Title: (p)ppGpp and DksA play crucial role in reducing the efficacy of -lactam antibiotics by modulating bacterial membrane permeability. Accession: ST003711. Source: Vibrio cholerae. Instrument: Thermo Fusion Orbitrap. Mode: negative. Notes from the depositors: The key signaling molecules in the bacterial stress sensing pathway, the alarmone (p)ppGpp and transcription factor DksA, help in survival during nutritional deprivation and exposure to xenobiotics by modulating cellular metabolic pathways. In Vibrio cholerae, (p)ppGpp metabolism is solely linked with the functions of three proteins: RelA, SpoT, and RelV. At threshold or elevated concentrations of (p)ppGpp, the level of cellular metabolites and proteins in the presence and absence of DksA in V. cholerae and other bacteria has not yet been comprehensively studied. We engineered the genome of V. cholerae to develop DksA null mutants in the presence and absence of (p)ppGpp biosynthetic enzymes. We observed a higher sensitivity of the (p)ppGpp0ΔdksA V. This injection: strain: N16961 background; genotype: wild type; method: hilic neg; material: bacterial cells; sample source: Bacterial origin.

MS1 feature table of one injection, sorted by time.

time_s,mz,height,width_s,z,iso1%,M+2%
395,390.8358,9.2e3,27,-,-,-
395,284.7880,9.2e3,30,-,-,-
395,390.9009,8.6e3,55,-,-,-
395,456.6977,8.3e3,25,-,-,-
395,600.7665,7.3e3,30,-,-,-
395,342.8119,6.2e3,28,-,-,-
395,466.7476,5.7e3,14,-,-,-
395,102.9566,5.5e3,28,-,-,-
395,155.0713,5.3e3,51,-,-,-
395,265.1481,5.2e3,43,-,-,-
395,80.9166,5.1e3,32,-,-,-
397,136.8916,2.5e4,62,-,-,-
397,364.7938,1.4e4,28,-,-,-
397,159.9652,1.3e4,39,-,-,-
397,366.7911,1.0e4,27,-,-,-
397,266.8168,9.0e3,32,-,-,-
397,376.9449,7.3e3,41,-,-,-
397,454.7006,7.3e3,25,-,-,-
397,438.7265,6.6e3,27,-,-,-
397,78.9187,6.1e3,35,-,-,-
397,191.1077,6.0e3,46,-,-,-
397,132.9000,5.4e3,41,-,-,-
399,258.0386,1.8e4,16,-,-,-
399,502.7895,1.2e4,34,-,-,-
399,478.7450,1.1e4,34,-,-,-
399,480.7422,9.8e3,27,-,-,-
399,464.7683,9.2e3,21,-,-,-
399,156.9252,7.6e3,30,-,-,-
399,320.7647,6.5e3,21,-,-,-
399,185.0819,5.8e3,30,-,-,-
399,576.7220,5.5e3,28,-,-,-
399,162.9398,5.3e3,30,-,-,-
399,127.0763,5.3e3,50,-,-,-
399,127.0148,4.8e3,66,-,-,-
400,378.2280,9.9e3,34,-,-,-
400,166.0508,7.7e3,71,-,-,-
400,179.0561,7.4e3,7,-,-,-
400,123.0279,5.7e3,34,-,-,-
400,183.1026,5.1e3,27,-,-,-
400,113.0606,4.9e3,34,-,-,-
402,115.0399,4.4e4,23,-,-,-
402,601.1393,4.1e4,7,-,-,-
402,341.1091,4.0e4,7,-,-,-
402,549.1675,3.1e4,7,-,-,-
402,161.0454,3.0e4,11,-,-,-
402,661.1603,2.7e4,7,-,-,-
402,637.1160,1.5e4,7,-,-,-
402,383.1197,1.2e4,7,-,-,-
402,699.1164,1.0e4,7,-,-,-
402,737.0724,8.8e3,7,-,-,-
402,158.9116,8.0e3,48,-,-,-
402,504.7870,7.8e3,35,-,-,-
402,622.7493,6.2e3,34,-,-,-
402,239.0166,5.0e3,7,-,-,-
402,144.0664,5.0e3,51,-,-,-
404,628.1544,1.9e4,7,-,-,-
404,150.0018,1.1e4,124,-,-,-
404,269.2488,7.0e3,67,-,-,-
406,167.8775,1.8e4,76,-,-,-
406,344.7912,1.5e4,39,-,-,-
406,584.7927,8.5e3,28,-,-,-
406,562.7456,7.3e3,27,-,-,-
406,212.8741,5.7e3,23,-,-,-
406,136.0402,5.6e3,25,-,-,-
406,526.7686,5.5e3,32,-,-,-
406,141.0920,5.1e3,43,-,-,-
406,172.1060,4.9e3,23,-,-,-
408,157.1233,3.5e4,37,-,-,-
408,246.8143,1.2e4,32,-,-,-
408,143.9155,1.2e4,35,-,-,-
408,462.7710,1.1e4,32,-,-,-
408,328.8173,1.0e4,35,-,-,-
408,270.9161,7.0e3,25,-,-,-
408,524.7717,6.7e3,39,-,-,-
408,372.8645,6.5e3,32,-,-,-
408,470.8415,6.4e3,16,-,-,-
408,268.8141,5.7e3,30,-,-,-
408,110.8999,5.5e3,30,-,-,-
408,560.7479,5.5e3,25,-,-,-
408,494.6537,4.9e3,18,-,-,-
409,390.2946,6.8e3,32,-,-,-
409,578.7194,6.5e3,30,-,-,-
409,160.9113,6.5e3,60,-,-,-
409,119.0249,6.1e3,37,-,-,-
409,344.8487,5.9e3,14,-,-,-
409,624.7462,5.6e3,14,-,-,-
409,586.7905,5.6e3,28,-,-,-
409,682.7698,5.1e3,19,-,-,-
409,192.9586,4.9e3,21,-,-,-
411,273.0319,2.3e4,9,-,-,-
411,118.9694,2.2e4,34,-,-,-
411,486.8155,1.1e4,34,-,-,-
411,180.8399,9.9e3,34,-,-,-
411,488.8129,7.8e3,28,-,-,-
411,368.8932,7.8e3,27,-,-,-
411,262.8456,7.2e3,28,-,-,-
411,118.0409,6.2e3,46,-,-,-
413,99.0062,1.7e4,32,-,-,-
413,176.8433,1.7e4,44,-,-,-
413,159.1025,7.6e3,160,-,-,-
413,143.9913,6.8e3,28,-,-,-
415,701.1918,5.0e4,7,-,-,-
415,763.1922,2.5e4,9,-,-,-
415,823.2135,2.0e4,7,-,-,-
415,230.8402,6.8e3,27,-,-,-
415,171.0662,6.8e3,96,-,-,-
415,100.0038,5.9e3,14,-,-,-
415,155.0461,5.6e3,46,-,-,-
415,380.8894,5.2e3,43,-,-,-
415,108.0213,5.2e3,23,-,-,-
415,110.0246,5.2e3,58,-,-,-
416,227.0440,2.5e4,9,-,-,-
416,799.1692,1.3e4,7,-,-,-
416,174.9924,1.1e4,37,-,-,-
416,391.0211,1.0e4,60,-,-,-
416,185.1547,7.4e3,65,-,-,-
416,124.0402,7.4e3,67,-,-,-
416,125.0355,6.8e3,64,-,-,-
416,241.1810,6.0e3,11,-,-,-
416,444.8233,5.3e3,12,-,-,-
416,136.9415,5.1e3,30,-,-,-
416,213.1496,5.0e3,14,-,-,-
418,254.8848,1.5e4,32,-,-,-
418,354.8594,9.2e3,21,-,-,-
418,222.9681,7.1e3,35,-,-,-
418,608.8372,6.8e3,28,-,-,-
418,110.0358,6.0e3,50,-,-,-
418,169.0869,5.9e3,41,-,-,-
418,167.9832,5.6e3,23,-,-,-
418,112.9991,5.4e3,11,-,-,-
420,278.9293,2.2e4,28,-,-,-
420,272.8562,1.6e4,27,-,-,-
420,346.7886,1.2e4,30,-,-,-
420,91.0300,1.1e4,62,-,-,-
420,236.9186,1.1e4,30,-,-,-
420,172.9578,1.1e4,19,-,-,-
420,334.8958,9.4e3,19,-,-,-
420,540.7452,8.6e3,39,-,-,-
420,117.0555,8.4e3,113,-,-,-
420,94.9804,8.1e3,32,-,-,-
420,142.9960,6.9e3,25,-,-,-
420,151.0611,6.8e3,46,-,-,-
420,264.8429,5.3e3,25,-,-,-
420,466.8703,5.0e3,14,-,-,-
422,270.8588,3.1e4,35,-,-,-
422,178.8429,1.5e4,44,-,-,-
422,134.9255,1.2e4,23,-,-,-
422,180.8400,1.1e4,9,-,-,-
422,370.8151,1.1e4,7,-,-,-
422,228.8481,9.9e3,9,-,-,-
422,362.8200,7.9e3,14,-,-,-
422,360.8228,7.3e3,27,-,-,-
422,602.7643,6.5e3,30,-,-,-
422,272.8381,6.0e3,25,-,-,-
422,432.8727,6.0e3,16,-,-,-
422,92.0252,5.6e3,62,-,-,-
422,698.7432,5.5e3,14,-,-,-
422,328.8227,5.0e3,25,-,-,-
422,132.0566,5.0e3,30,-,-,-
422,458.7999,4.8e3,14,-,-,-
423,252.8926,4.4e4,16,-,-,-
423,296.8824,2.6e4,16,-,-,-
423,160.9492,2.3e4,7,-,-,-
423,466.8129,2.0e4,14,-,-,-
423,224.1657,1.7e4,35,-,-,-
423,334.8384,1.7e4,11,-,-,-
423,370.8334,1.7e4,23,-,-,-
423,432.8154,1.6e4,9,-,-,-
423,169.8772,1.6e4,51,-,-,-
423,236.8613,1.5e4,9,-,-,-
423,326.8252,1.5e4,7,-,-,-
423,424.8021,1.2e4,9,-,-,-
423,468.8105,1.1e4,14,-,-,-
423,628.7695,1.0e4,11,-,-,-
423,116.9594,1.0e4,14,-,-,-
423,624.8110,9.1e3,14,-,-,-
423,254.8907,8.8e3,14,-,-,-
423,468.7923,7.1e3,19,-,-,-
423,372.8127,6.6e3,23,-,-,-
425,350.8697,3.2e4,14,-,-,-
425,394.8595,2.9e4,14,-,-,-
425,448.8467,2.1e4,11,-,-,-
425,492.8369,1.7e4,12,-,-,-
425,564.7900,1.7e4,12,-,-,-
425,662.7671,1.3e4,11,-,-,-
425,566.7874,1.3e4,12,-,-,-
425,396.8575,1.0e4,12,-,-,-
425,530.7925,8.9e3,7,-,-,-
425,352.8679,7.7e3,12,-,-,-
425,726.7465,7.1e3,9,-,-,-
425,370.8514,7.0e3,9,-,-,-
425,298.8806,6.5e3,14,-,-,-
425,626.8091,5.7e3,12,-,-,-
425,414.8413,5.0e3,21,-,-,-
427,786.7675,1.8e4,9,-,-,-
427,644.8010,1.7e4,9,-,-,-
427,590.8139,1.5e4,11,-,-,-
427,664.7648,1.4e4,11,-,-,-
427,690.7891,1.3e4,9,-,-,-
427,646.7964,8.9e3,16,-,-,-
